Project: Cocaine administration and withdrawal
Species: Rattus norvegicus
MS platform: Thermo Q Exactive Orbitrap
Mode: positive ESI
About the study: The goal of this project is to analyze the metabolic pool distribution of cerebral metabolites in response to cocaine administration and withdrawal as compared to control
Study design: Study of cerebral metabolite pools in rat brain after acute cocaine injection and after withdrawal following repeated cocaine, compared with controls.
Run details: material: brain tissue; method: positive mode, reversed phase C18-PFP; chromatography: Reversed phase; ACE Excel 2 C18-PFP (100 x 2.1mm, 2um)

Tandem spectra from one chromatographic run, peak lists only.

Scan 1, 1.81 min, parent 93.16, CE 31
> 57.13|112
> 75.05|999

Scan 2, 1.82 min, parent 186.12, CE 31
> 95.04|68
> 110.10|595
> 111.17|81
> 120.12|69
> 123.18|198
> 126.11|94
> 134.12|727
> 135.11|65
> 138.16|88
> 139.09|200
> 140.17|155
> 143.12|96
> 149.08|81
> 151.14|158
> 154.00|67
> 157.14|189
> 158.13|86
> 159.07|70
> 167.11|930
> 168.19|526
> 169.06|999
> 170.03|519

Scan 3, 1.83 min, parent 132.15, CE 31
> 86.14|999

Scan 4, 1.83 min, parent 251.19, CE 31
> 162.10|112
> 177.04|57
> 178.32|69
> 179.13|755
> 180.20|178
> 191.10|694
> 192.13|95
> 205.04|146
> 233.10|999
> 234.14|143
> 251.23|85

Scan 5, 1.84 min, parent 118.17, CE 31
> 72.14|999

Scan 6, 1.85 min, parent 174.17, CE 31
> 127.09|266
> 128.15|999

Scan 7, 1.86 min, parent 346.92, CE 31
> 128.19|44
> 174.18|999

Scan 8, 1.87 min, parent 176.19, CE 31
> 127.18|56
> 128.19|442
> 129.13|999
> 158.12|40

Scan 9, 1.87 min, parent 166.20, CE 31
> 120.12|999

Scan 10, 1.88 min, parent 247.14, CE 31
> 72.15|132
> 118.07|999
> 184.02|51
> 229.21|112
> 230.19|319

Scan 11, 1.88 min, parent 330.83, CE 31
> 120.09|64
> 166.09|999

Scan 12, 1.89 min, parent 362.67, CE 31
> 166.13|208
> 195.45|65
> 197.07|176
> 198.13|92
> 200.08|102
> 242.80|61
> 249.05|74
> 257.15|40
> 284.98|62
> 287.14|233
> 305.78|50
> 307.30|55
> 316.18|103
> 317.49|92
> 318.39|112
> 319.29|62
> 330.13|56
> 344.15|999
> 345.30|286
> 348.34|41
> 353.20|193

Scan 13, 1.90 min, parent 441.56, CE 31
> 208.08|209
> 222.95|214
> 257.94|210
> 261.04|975
> 276.04|325
> 343.38|194
> 344.62|242
> 360.89|170
> 368.19|308
> 396.15|319
> 397.27|305
> 404.98|202
> 412.37|222
> 414.00|407
> 423.15|999
> 424.17|839
> 425.04|193
> 428.00|190
> 431.51|411
> 432.39|601
> 433.25|187
> 434.81|233

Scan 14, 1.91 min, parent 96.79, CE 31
> 55.17|617
> 67.13|111
> 69.15|879
> 79.06|999

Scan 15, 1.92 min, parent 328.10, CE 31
> 310.21|999

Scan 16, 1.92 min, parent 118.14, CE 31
> 72.10|999

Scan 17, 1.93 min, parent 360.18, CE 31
> 180.06|50
> 198.05|999

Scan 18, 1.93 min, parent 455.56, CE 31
> 156.07|160
> 157.21|530
> 185.07|999
> 186.16|176
> 223.18|141
> 265.16|447
> 271.16|219
> 280.12|151
> 293.01|424
> 335.35|293
> 337.58|165
> 338.24|122
> 373.92|190
> 374.67|179
> 405.33|142
> 409.56|155
> 427.68|225
> 436.57|444
> 437.29|256
> 442.41|821
> 443.38|126
> 445.89|529

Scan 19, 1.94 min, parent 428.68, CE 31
> 347.70|999

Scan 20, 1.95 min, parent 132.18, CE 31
> 86.24|999

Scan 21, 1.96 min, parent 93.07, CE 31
> 57.13|108
> 75.12|999
> 77.09|41

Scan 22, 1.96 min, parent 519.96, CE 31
> 196.09|999
> 357.94|266

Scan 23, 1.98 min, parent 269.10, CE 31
> 206.05|142
> 223.09|291
> 251.96|999

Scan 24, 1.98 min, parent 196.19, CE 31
> 89.13|112
> 121.06|747
> 133.09|121
> 140.17|63
> 163.95|717
> 168.08|999
> 169.17|68
> 177.10|72
> 181.05|124

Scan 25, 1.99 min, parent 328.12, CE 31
> 310.14|999

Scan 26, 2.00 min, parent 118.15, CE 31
> 72.11|999

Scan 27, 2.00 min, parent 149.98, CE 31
> 121.09|367
> 122.13|49
> 131.11|100
> 132.29|196
> 133.11|999

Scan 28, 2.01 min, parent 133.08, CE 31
> 86.11|999
> 87.15|81
> 115.10|107

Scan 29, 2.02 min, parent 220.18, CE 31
> 90.09|399
> 116.06|45
> 174.16|40
> 184.09|254
> 202.09|999

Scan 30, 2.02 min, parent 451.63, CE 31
> 156.26|266
> 157.27|449
> 185.06|999
> 186.18|135
> 223.17|58
> 249.20|171
> 271.40|172
> 275.26|76
> 277.09|188
> 280.24|155
> 303.11|97
> 337.64|168
> 338.36|70
> 348.26|77
> 377.02|64
> 405.28|179
> 415.48|62
> 429.99|58
> 433.39|77
> 440.18|169
> 441.91|320
> 442.66|559
